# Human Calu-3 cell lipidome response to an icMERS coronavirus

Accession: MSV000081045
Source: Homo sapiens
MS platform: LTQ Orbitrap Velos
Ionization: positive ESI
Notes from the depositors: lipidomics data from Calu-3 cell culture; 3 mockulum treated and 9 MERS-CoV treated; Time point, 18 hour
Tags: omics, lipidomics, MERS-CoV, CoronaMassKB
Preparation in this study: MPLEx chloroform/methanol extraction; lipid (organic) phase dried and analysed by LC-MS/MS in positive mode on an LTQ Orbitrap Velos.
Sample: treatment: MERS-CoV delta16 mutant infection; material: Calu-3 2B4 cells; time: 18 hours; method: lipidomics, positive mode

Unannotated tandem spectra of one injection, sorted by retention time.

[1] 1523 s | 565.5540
[248.2233]=3, [266.2270]=3, [267.1980]=3, [282.2620]=49, [283.2556]=100, [284.2517]=50

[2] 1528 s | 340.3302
[149.1030]=3, [186.0232]=5, [198.2353]=3, [200.0135]=5, [221.0444]=3, [248.2347]=6, [267.3258]=7, [269.2579]=4, [270.1814]=4, [276.2606]=3, [280.3221]=6, [281.2932]=3, [284.3304]=5, [298.3343]=8, [304.2889]=5, [322.3086]=100, [323.2985]=13, [324.8727]=4

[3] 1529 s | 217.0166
[83.0563]=3, [85.1196]=4, [101.1018]=4, [111.0565]=2, [115.0445]=10, [121.0602]=7, [135.0252]=4, [155.0923]=72, [157.0596]=85, [159.0874]=3, [161.1961]=5, [173.0291]=100, [174.1360]=5, [175.0327]=17, [176.1322]=3, [189.1214]=14, [199.0133]=61, [200.0854]=8

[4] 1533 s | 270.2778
[71.0265]=10, [95.0744]=10, [97.1242]=9, [100.0352]=14, [102.0413]=100, [109.1184]=9, [111.1061]=8, [116.0786]=51, [130.1216]=31, [142.0208]=13, [144.0960]=34, [158.1955]=25, [164.1785]=17, [165.1836]=8, [172.1498]=27, [183.1846]=8, [186.1726]=23, [253.2482]=45

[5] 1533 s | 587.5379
[116.1475]=4, [119.0447]=4, [191.8399]=4, [205.1794]=5, [219.8176]=4, [266.0902]=4, [284.7790]=4, [520.5964]=5, [531.2621]=100, [532.2666]=10, [544.2390]=4, [544.2994]=5, [568.1429]=6

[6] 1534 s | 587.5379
[306.2210]=13, [342.8540]=3, [370.2314]=3, [445.6637]=4, [446.7254]=10, [459.0320]=4, [499.4541]=7, [502.3592]=3, [515.1964]=4, [527.4822]=4, [529.5587]=8, [530.4319]=12, [531.3465]=100, [532.3254]=27, [557.5217]=5, [569.5441]=29, [570.5500]=24, [572.0317]=4

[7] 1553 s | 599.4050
[128.9537]=3, [163.1113]=3, [208.9555]=2, [219.1740]=86, [220.1774]=100, [221.1805]=35, [243.1540]=2, [311.2932]=3, [399.8519]=2, [482.9535]=2, [523.9417]=2

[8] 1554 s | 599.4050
[204.0920]=3, [219.1384]=85, [220.1548]=100, [221.1390]=38, [525.4376]=5, [526.4309]=6, [539.5019]=4, [580.9005]=3, [581.6745]=10, [582.4651]=22, [591.0663]=3

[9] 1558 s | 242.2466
[84.0432]=5, [88.0547]=17, [95.0603]=5, [102.0562]=5, [109.9231]=5, [130.0242]=5, [131.0485]=6, [169.0846]=6, [182.1403]=14, [183.2175]=21, [189.2386]=7, [197.1886]=7, [206.0978]=21, [207.1462]=30, [212.1620]=5, [214.1613]=6, [224.1640]=100, [225.1550]=57

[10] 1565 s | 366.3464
[123.0740]=9, [198.2179]=6, [212.2285]=7, [240.2826]=9, [254.2360]=10, [268.2437]=10, [282.3435]=14, [296.2953]=11, [306.2772]=11, [307.3288]=9, [308.3425]=10, [310.3835]=10, [324.3711]=18, [330.3507]=6, [331.4100]=7, [338.3724]=9, [348.3456]=100, [349.2741]=38

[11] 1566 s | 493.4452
[405.4447]=3, [421.5023]=5, [433.5186]=4, [435.4293]=100, [436.1984]=2, [437.2893]=2, [457.5444]=5, [475.5128]=28, [476.5027]=4

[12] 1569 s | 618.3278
[91.1129]=10, [113.0359]=10, [128.9534]=19, [235.7706]=9, [255.9063]=10, [314.2429]=57, [327.2285]=35, [336.1854]=100, [336.2503]=13, [349.1732]=18, [366.7230]=9, [381.8419]=10, [432.3200]=10, [447.0888]=11, [474.3026]=13, [503.9851]=11, [506.4048]=39, [558.7744]=10

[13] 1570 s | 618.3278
[314.2977]=26, [327.3104]=23, [336.1973]=68, [337.3711]=22, [349.2633]=9, [463.4046]=27, [464.4085]=9, [505.6063]=13, [506.4975]=100, [529.5406]=12, [533.3770]=64, [542.5645]=13, [543.6184]=10, [558.4613]=12, [560.4707]=28, [599.7520]=21, [600.6360]=51, [601.5600]=31

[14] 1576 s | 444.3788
[176.9105]=71, [311.2765]=100, [312.2626]=5, [316.3424]=5, [325.3510]=11, [327.2623]=6, [340.2802]=5, [347.3835]=5, [360.0905]=5, [365.3562]=15, [384.3436]=20, [385.2544]=4, [386.3281]=10, [388.2984]=11, [409.3831]=6, [426.3541]=58, [427.3149]=44, [429.1982]=11

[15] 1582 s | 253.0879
[95.1257]=9, [109.0832]=5, [111.0654]=5, [137.0594]=12, [151.1467]=15, [165.1470]=7, [169.0707]=14, [175.0598]=5, [177.0207]=8, [192.9895]=44, [195.0292]=87, [196.2258]=23, [197.1678]=8, [207.2372]=9, [211.0120]=48, [217.1926]=21, [235.1853]=100, [236.2117]=29

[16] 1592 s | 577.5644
[247.2564]=4, [261.1464]=2, [265.1324]=8, [270.2882]=7, [282.2248]=91, [291.2719]=5, [295.2852]=2, [296.2241]=100, [308.2105]=27, [503.5370]=4, [516.2961]=4, [517.4586]=8, [518.5483]=3, [519.4634]=3, [559.5469]=16, [560.4988]=8, [561.4395]=3, [568.8685]=4

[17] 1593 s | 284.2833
[128.1276]=2, [136.0445]=2, [143.1152]=2, [150.0857]=3, [157.1210]=2, [164.1484]=3, [171.1631]=3, [178.1838]=3, [185.1624]=3, [192.2148]=3, [199.2080]=3, [213.2042]=4, [227.2341]=3, [247.3090]=4, [248.2794]=55, [249.2582]=21, [266.2945]=100, [267.2733]=37

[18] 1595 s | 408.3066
[220.1494]=15, [221.1488]=100, [222.1593]=20, [248.2607]=9, [249.1609]=36, [250.1927]=96, [266.1694]=75, [294.1968]=6, [326.2715]=8, [334.3320]=7, [347.4295]=11, [348.3872]=17, [362.3473]=75, [363.2830]=14, [389.4529]=17, [390.3536]=64, [391.3438]=42, [406.4043]=15

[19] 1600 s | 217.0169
[62.0708]=3, [127.1161]=3, [133.0341]=4, [135.0746]=10, [147.0896]=14, [155.0711]=58, [157.0293]=100, [158.1440]=3, [159.0805]=7, [161.0908]=22, [163.0668]=3, [173.0080]=79, [175.1845]=34, [176.0437]=14, [180.1709]=5, [183.1711]=4, [189.1122]=21, [199.0555]=74

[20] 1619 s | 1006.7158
[273.1978]=26, [277.1334]=100, [291.1260]=66, [295.2009]=71, [333.1953]=34, [351.2640]=40, [365.2430]=27, [515.4215]=28, [517.4506]=34, [529.3663]=25, [535.3928]=39, [623.5077]=27, [627.5818]=63, [641.5643]=57, [645.6171]=49, [659.5497]=45, [988.8351]=23, [989.7390]=30

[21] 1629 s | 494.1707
[93.9533]=6, [95.0846]=7, [128.9535]=11, [204.0114]=6, [205.8467]=5, [255.2310]=11, [320.3299]=20, [321.3340]=100, [322.3371]=24, [338.3431]=9, [339.3452]=33, [340.3457]=17, [419.3054]=10, [458.4052]=10, [475.3325]=14, [476.3357]=12, [479.9266]=7, [488.9284]=6

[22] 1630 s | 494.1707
[255.2013]=8, [338.4125]=10, [339.3956]=24, [409.2853]=3, [412.2684]=3, [420.6988]=4, [422.5183]=5, [431.4345]=6, [433.2733]=5, [434.4039]=12, [435.4270]=6, [450.6551]=3, [451.4232]=6, [457.4701]=3, [458.5581]=13, [475.4073]=93, [476.4604]=100, [477.4402]=10

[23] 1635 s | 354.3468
[103.0155]=52, [109.0784]=4, [123.0528]=3, [137.1776]=4, [175.1003]=36, [264.3253]=3, [267.0126]=30, [285.0470]=7, [295.3678]=3, [300.2423]=3, [301.3381]=4, [308.3376]=4, [312.3267]=3, [318.2823]=8, [324.3732]=4, [326.3256]=7, [336.3552]=100, [337.4138]=58

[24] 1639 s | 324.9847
[95.0848]=1, [97.1008]=1, [109.1009]=1, [111.1164]=1, [123.1164]=1, [137.1321]=1, [307.3005]=1, [309.9621]=1, [324.9861]=100

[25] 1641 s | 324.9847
[95.0783]=6, [97.0147]=5, [109.1190]=7, [111.0934]=6, [123.0200]=15, [125.0883]=6, [137.1096]=8, [149.1390]=6, [191.1673]=8, [193.0803]=5, [197.1525]=7, [237.1479]=6, [265.2318]=7, [268.1350]=6, [289.2575]=22, [306.2480]=21, [307.2549]=100, [308.1498]=5

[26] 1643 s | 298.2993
[164.1712]=2, [199.1674]=2, [214.2655]=2, [242.2164]=3, [261.2353]=5, [262.2498]=8, [263.2541]=48, [280.2407]=16, [281.2482]=100

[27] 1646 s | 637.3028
[133.0858]=2, [147.1169]=2, [165.0313]=3, [241.0621]=2, [297.1246]=3, [337.0237]=6, [353.1875]=17, [393.0862]=18, [449.1484]=2, [469.1172]=3, [525.1782]=20, [581.2396]=53, [581.3281]=2, [637.3018]=100

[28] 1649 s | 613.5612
[357.1900]=9, [358.1438]=10, [460.4561]=11, [475.4732]=25, [501.5090]=9, [502.4855]=83, [519.5506]=10, [528.3837]=11, [529.2215]=10, [540.3669]=14, [553.2302]=15, [555.3022]=9, [557.5629]=12, [571.3501]=14, [577.6542]=13, [595.5854]=40, [596.5145]=100, [597.5061]=19

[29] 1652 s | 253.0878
[59.0481]=18, [109.1443]=9, [111.0965]=6, [137.1526]=12, [138.0895]=8, [151.0700]=11, [168.9579]=5, [177.0239]=6, [178.0619]=7, [179.2074]=7, [192.9983]=38, [195.0408]=45, [196.1789]=14, [207.2081]=6, [210.9835]=51, [217.2384]=12, [235.1737]=100, [236.2717]=21

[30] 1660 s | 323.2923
[95.0852]=38, [97.1008]=23, [109.1009]=69, [113.0595]=100, [123.0802]=38, [123.1165]=70, [127.0752]=30, [137.0959]=32, [137.1323]=71, [141.0907]=31, [151.1114]=21, [151.1480]=54, [155.1063]=34, [165.1635]=30, [179.1425]=24, [277.2887]=43, [305.2830]=40, [323.2918]=88

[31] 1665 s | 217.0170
[111.0195]=8, [115.0405]=3, [119.0951]=3, [120.9140]=5, [129.1196]=5, [133.0771]=5, [155.0264]=68, [157.1273]=98, [158.0917]=3, [161.1683]=17, [173.1205]=56, [175.0873]=18, [176.0686]=14, [188.1303]=4, [189.0716]=13, [198.1831]=4, [199.0666]=100, [200.2376]=5

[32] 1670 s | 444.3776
[97.9807]=4, [109.1010]=35, [122.1423]=4, [128.9537]=15, [164.9247]=5, [296.3313]=24, [300.3257]=100, [311.2953]=22, [325.3110]=8, [341.1519]=6, [370.0453]=5, [386.3668]=6, [388.2076]=9, [426.4293]=77

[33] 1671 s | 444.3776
[109.0781]=5, [188.0645]=3, [217.1560]=3, [296.3347]=12, [300.2731]=77, [311.3237]=6, [325.2585]=6, [359.3065]=3, [372.2222]=3, [384.1836]=9, [386.3236]=12, [387.3309]=5, [388.3227]=13, [408.4883]=6, [425.7993]=7, [426.4420]=100, [427.3051]=21, [429.2078]=3

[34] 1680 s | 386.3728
[128.9533]=6, [218.1241]=5, [325.3287]=6, [350.3791]=5, [368.3878]=100

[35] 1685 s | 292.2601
[81.0317]=7, [83.0733]=7, [163.0941]=6, [164.1176]=6, [176.0291]=7, [177.1696]=7, [193.2198]=8, [207.0922]=10, [208.2228]=7, [218.0742]=8, [219.1926]=6, [232.1892]=14, [233.1218]=13, [235.2799]=8, [257.2604]=9, [273.2526]=11, [274.3102]=100, [275.2456]=42

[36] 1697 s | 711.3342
[160.1584]=6, [230.0239]=5, [369.1819]=100, [373.1182]=4, [376.3387]=5, [427.7479]=5, [447.1676]=22, [475.7571]=5, [540.7498]=5, [591.7540]=6, [599.2542]=6, [605.4243]=5, [608.2375]=5, [621.3081]=7, [653.3388]=6, [658.8072]=5, [686.6707]=6

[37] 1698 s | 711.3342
[369.2858]=21, [613.7437]=2, [627.3544]=2, [650.4502]=2, [651.7114]=9, [653.3024]=100, [654.2991]=3, [655.3622]=4, [692.7931]=3, [693.6605]=8, [694.5371]=2

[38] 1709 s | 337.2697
[111.0652]=7, [123.0949]=12, [151.1120]=12, [165.1358]=5, [169.1272]=5, [193.1652]=6, [207.1942]=7, [263.2265]=16, [277.1679]=15, [281.2780]=9, [283.2678]=17, [291.3380]=5, [295.1791]=6, [301.3165]=15, [302.3336]=5, [307.3101]=51, [319.3113]=100, [320.2720]=5

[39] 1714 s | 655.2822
[329.0963]=3, [330.1002]=5, [331.0936]=6, [409.0639]=3, [410.0660]=5, [411.0616]=10, [487.0951]=3, [541.1572]=2, [542.1606]=12, [543.1574]=45, [598.2213]=15, [599.2205]=100, [655.2843]=48

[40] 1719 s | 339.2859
[95.0492]=7, [109.1156]=9, [111.0458]=8, [137.0917]=9, [149.1125]=7, [151.1155]=8, [213.2025]=6, [237.2269]=8, [255.2928]=10, [265.2334]=9, [279.1965]=7, [283.2399]=6, [293.2801]=9, [296.2291]=7, [297.2578]=6, [303.3077]=30, [321.2635]=100, [322.2874]=17

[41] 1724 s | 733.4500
[184.0352]=87, [185.0238]=15, [381.4268]=8, [547.9897]=12, [617.3715]=8, [625.6501]=8, [648.1460]=24, [648.9911]=31, [651.5017]=12, [673.5073]=21, [674.5278]=9, [675.4299]=20, [687.6937]=11, [690.3771]=11, [697.6575]=11, [698.5377]=38, [715.5413]=83, [716.5919]=100

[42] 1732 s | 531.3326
[137.0901]=6, [217.0046]=9, [250.1878]=20, [445.0754]=7, [446.1373]=8, [447.0064]=8, [449.2898]=10, [455.4521]=10, [471.2340]=22, [473.1539]=33, [487.5320]=14, [489.3396]=6, [495.5770]=11, [496.3994]=8, [499.5646]=10, [512.7731]=31, [513.5023]=100, [514.4202]=27

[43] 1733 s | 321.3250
[122.9795]=7, [149.0354]=5, [163.0828]=7, [205.2371]=8, [237.1644]=8, [238.8853]=14, [243.1408]=9, [247.1151]=5, [251.2317]=7, [261.2856]=6, [263.2191]=9, [275.2557]=6, [279.1102]=8, [287.2557]=5, [303.2681]=59, [304.1862]=10, [305.3773]=9, [321.3237]=100

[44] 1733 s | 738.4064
[135.0804]=4, [149.0961]=2, [184.0731]=4, [191.1429]=19, [213.1248]=56, [340.1260]=3, [530.2630]=4, [532.2782]=3, [548.2723]=95, [738.4070]=100

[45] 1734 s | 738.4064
[213.0835]=5, [530.3725]=3, [532.3651]=3, [548.3311]=100, [549.3463]=18, [720.4858]=6

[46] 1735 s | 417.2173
[305.1748]=4, [319.2354]=8, [361.1959]=100, [363.2483]=11, [375.2268]=8, [399.4081]=9

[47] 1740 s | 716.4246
[151.0144]=5, [165.0917]=3, [184.0593]=5, [189.2239]=3, [191.1872]=8, [207.1092]=51, [285.1824]=9, [410.2233]=100, [508.2260]=6, [548.2089]=36, [603.8247]=3, [604.4687]=17, [631.5360]=6, [632.2841]=4, [656.4222]=4, [660.3330]=27, [698.6168]=12, [699.6589]=9

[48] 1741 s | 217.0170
[107.1395]=4, [111.0618]=6, [114.8621]=10, [129.0752]=5, [130.0331]=7, [142.9941]=5, [147.1305]=5, [155.0778]=76, [157.0224]=86, [158.0491]=10, [159.0598]=4, [161.1460]=13, [173.0957]=87, [175.2173]=25, [176.0218]=23, [181.1252]=6, [189.0743]=15, [199.0181]=100

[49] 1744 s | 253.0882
[59.0631]=28, [109.0636]=8, [123.1279]=6, [125.0779]=5, [137.0750]=8, [138.0717]=6, [151.0773]=13, [169.0710]=10, [179.1199]=6, [192.9839]=30, [194.9805]=61, [196.1376]=26, [207.1475]=10, [210.9514]=42, [217.2114]=16, [234.2188]=6, [235.1435]=100, [236.2375]=18

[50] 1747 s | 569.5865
[128.9531]=4, [164.9203]=4, [180.1677]=2, [284.2944]=57, [285.2978]=100, [286.3012]=54, [411.1326]=3, [451.1159]=3, [551.2864]=3

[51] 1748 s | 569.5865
[284.3446]=54, [285.3254]=100, [286.3226]=55

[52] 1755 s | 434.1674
[98.9834]=2, [109.1007]=3, [123.1168]=2, [128.9532]=6, [163.0604]=13, [171.1500]=2, [181.0718]=3, [237.0791]=100, [385.1179]=2

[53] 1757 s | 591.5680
[306.3379]=54, [307.2718]=100, [308.2325]=62, [451.3906]=6, [503.4473]=5, [506.1515]=9, [507.1511]=4, [509.3234]=4, [531.5777]=12, [533.2118]=9, [533.9969]=5, [547.4508]=5, [550.6138]=4, [555.4397]=5, [573.4845]=34, [574.4600]=35, [575.4514]=8, [580.5415]=5

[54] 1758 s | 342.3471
[118.0856]=3, [282.3150]=100, [298.3103]=3, [300.3257]=12, [312.3255]=7, [324.3254]=56, [325.9874]=3, [326.9836]=2

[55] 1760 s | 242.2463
[102.0470]=16, [109.0833]=16, [111.1285]=10, [113.1058]=5, [122.0283]=5, [130.1723]=5, [140.0776]=6, [154.0871]=5, [154.9984]=6, [164.1594]=5, [168.1456]=7, [169.1908]=4, [182.0114]=23, [200.0310]=29, [205.1945]=11, [207.2164]=17, [224.1587]=100, [225.1895]=98

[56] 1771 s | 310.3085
[111.0776]=10, [114.0794]=9, [128.0273]=16, [141.9965]=20, [156.0459]=15, [170.0697]=15, [184.1147]=15, [198.1159]=15, [212.0990]=17, [226.1797]=16, [240.1779]=24, [247.2310]=18, [254.2488]=18, [265.2202]=10, [268.2326]=12, [275.2424]=46, [292.2473]=28, [293.2680]=100

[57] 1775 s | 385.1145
[147.0653]=4, [149.0446]=16, [163.0603]=100, [181.0709]=17, [237.0791]=5, [281.0507]=27, [297.0456]=7, [299.0609]=17, [356.3779]=3, [366.3718]=6

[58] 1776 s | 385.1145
[162.9567]=100, [180.9815]=4, [281.0484]=10, [298.8748]=2, [311.1608]=3, [324.3685]=3, [325.3558]=3, [329.3085]=3, [366.4297]=8, [367.4108]=15

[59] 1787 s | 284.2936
[88.0795]=7, [102.0325]=6, [116.0913]=4, [149.0273]=4, [150.1238]=5, [171.1689]=4, [177.2143]=4, [178.2291]=5, [185.1372]=5, [199.1502]=6, [214.2188]=4, [228.1907]=5, [247.2580]=8, [248.2570]=49, [249.2560]=54, [265.2505]=5, [266.2457]=100, [267.2422]=100

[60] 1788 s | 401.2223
[289.1593]=3, [311.3091]=4, [345.1534]=100, [346.0980]=10, [354.3538]=2, [355.3940]=5, [365.3641]=4, [371.3374]=4, [382.2733]=5, [383.3124]=19, [384.2804]=5, [392.9204]=4

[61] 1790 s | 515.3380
[128.9536]=4, [347.1411]=3, [385.1936]=4, [395.3494]=3, [403.2027]=23, [441.2547]=38, [459.2652]=100, [497.3092]=2

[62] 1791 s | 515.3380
[441.3040]=20, [455.3800]=6, [457.3178]=2, [459.3383]=100, [496.5076]=5, [497.4138]=19, [498.4700]=5

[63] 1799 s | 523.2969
[115.0222]=3, [116.9932]=21, [193.0608]=11, [221.0635]=16, [297.2529]=4, [309.2552]=7, [323.2654]=2, [325.2063]=49, [401.2365]=100, [445.3952]=3, [505.3673]=11

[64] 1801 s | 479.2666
[140.0744]=5, [337.3544]=5, [347.3172]=6, [353.3739]=7, [391.3578]=6, [393.9332]=5, [394.9336]=5, [397.1693]=6, [403.3425]=5, [407.4427]=38, [419.3958]=29, [423.3636]=14, [437.2891]=6, [442.6901]=6, [443.4572]=8, [461.4941]=100, [462.5546]=10, [467.7068]=5

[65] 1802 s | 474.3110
[325.3932]=4, [362.2178]=12, [418.2867]=100, [456.4616]=7, [457.3943]=36

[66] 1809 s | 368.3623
[287.0293]=2, [295.2451]=3, [308.2395]=3, [323.3449]=5, [324.2763]=4, [327.1709]=3, [332.3505]=4, [340.3663]=100, [350.3117]=28, [351.2777]=8

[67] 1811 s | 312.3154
[128.0554]=3, [143.1297]=3, [150.0829]=3, [164.0757]=4, [171.0975]=3, [178.1944]=3, [185.1028]=3, [199.1833]=4, [213.1560]=4, [227.1988]=5, [241.2523]=4, [255.2134]=3, [275.2465]=6, [276.2552]=56, [277.2628]=45, [293.3322]=4, [294.2587]=100, [295.2551]=86

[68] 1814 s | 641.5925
[455.6895]=19, [521.7396]=17, [530.4297]=65, [538.2636]=20, [552.0778]=20, [553.7122]=20, [556.3742]=29, [557.3228]=26, [565.6033]=18, [581.5342]=45, [582.5612]=83, [583.5416]=16, [597.1292]=26, [598.2287]=23, [623.6303]=100, [624.4554]=43, [625.1900]=42, [626.8009]=21

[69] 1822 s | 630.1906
[223.0441]=28, [224.0714]=20, [225.0199]=24, [355.0287]=17, [356.1103]=23, [357.1238]=31, [371.1011]=49, [372.1588]=36, [373.1064]=100, [446.3398]=19, [447.1758]=45, [545.0793]=20, [570.4198]=19, [573.3756]=15, [595.1085]=77, [611.6249]=32, [612.5176]=38, [613.4184]=39

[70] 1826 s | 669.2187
[340.0131]=21, [549.6482]=22, [556.4423]=33, [557.5397]=21, [571.4908]=56, [582.4248]=20, [584.3483]=25, [595.4667]=25, [608.7368]=33, [609.4477]=44, [610.6373]=35, [611.4203]=49, [613.5816]=21, [625.4170]=22, [637.5089]=40, [650.6640]=20, [651.6320]=100, [652.4716]=39

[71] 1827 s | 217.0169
[111.1387]=5, [114.1263]=3, [115.0659]=4, [129.0895]=9, [147.1136]=11, [149.1008]=2, [153.0878]=3, [155.0195]=43, [156.1205]=14, [157.0294]=100, [157.9743]=25, [159.1498]=4, [161.1235]=6, [173.0721]=51, [175.0335]=19, [175.9935]=13, [189.1968]=8, [199.0603]=78

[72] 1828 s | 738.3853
[184.0710]=4, [548.2809]=84, [549.3345]=3, [564.5508]=3, [603.6012]=3, [632.5480]=4, [640.6428]=2, [653.1698]=6, [654.5235]=3, [678.6674]=3, [679.5358]=4, [680.5859]=5, [694.4164]=6, [695.4055]=100, [702.4534]=4, [719.9321]=3, [720.6668]=11, [721.6245]=5

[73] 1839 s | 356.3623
[103.0752]=7, [128.9539]=5, [188.7970]=3, [266.8536]=3, [266.9993]=22, [267.2684]=4, [267.9987]=50, [268.9956]=20, [285.0090]=33, [286.0094]=70, [287.0065]=33, [294.2699]=3, [295.2985]=18, [296.3304]=7, [310.3110]=9, [312.3266]=6, [321.3259]=4, [338.3408]=100

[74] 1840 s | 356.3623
[267.1094]=19, [268.0192]=32, [269.0534]=13, [270.1280]=4, [271.0215]=3, [285.1050]=5, [286.0339]=11, [286.9392]=4, [295.3681]=11, [296.2763]=6, [297.3082]=4, [298.3328]=7, [310.3788]=7, [311.2708]=4, [328.3951]=5, [338.3238]=100, [339.3222]=16, [341.1319]=2
